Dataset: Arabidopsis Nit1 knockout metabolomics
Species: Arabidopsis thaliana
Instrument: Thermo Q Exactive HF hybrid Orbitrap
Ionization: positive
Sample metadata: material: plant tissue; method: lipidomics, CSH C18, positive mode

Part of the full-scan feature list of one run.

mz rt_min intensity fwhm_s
717.007 8.30 6.8e5 2
369.352 8.30 5.5e5 5
232.214 8.30 5.4e5 5
535.431 8.31 5.5e6 5
367.337 8.31 9.0e5 4
413.321 8.31 7.8e5 5
531.493 8.32 4.2e6 5
391.336 8.32 2.9e6 3
407.368 8.32 2.8e6 6
489.446 8.32 1.7e6 6
749.623 8.32 1.5e6 6
328.308 8.32 1.5e6 5
147.117 8.32 1.3e6 4
396.371 8.32 1.3e6 5
673.593 8.32 1.1e6 6
123.117 8.32 9.7e5 3
573.541 8.32 8.8e5 4
711.424 8.32 8.0e5 3
233.227 8.32 7.4e5 4
177.164 8.33 4.1e6 5
205.195 8.33 3.7e6 5
712.642 8.33 1.7e6 3
339.305 8.33 1.7e6 5
137.133 8.33 1.7e6 4
287.274 8.33 1.4e6 4
383.368 8.33 1.4e6 2
133.101 8.33 1.1e6 4
173.133 8.33 6.7e5 2
189.164 8.33 5.5e6 4
545.509 8.33 2.8e6 5
135.117 8.33 2.4e6 4
355.337 8.33 2.0e6 5
423.399 8.33 1.7e6 5
393.352 8.33 1.7e6 5
175.148 8.33 1.4e6 4
543.493 8.33 1.1e6 5
159.117 8.33 1.0e6 5
557.509 8.33 9.3e5 3
571.525 8.33 8.7e5 2
215.180 8.33 8.2e5 4
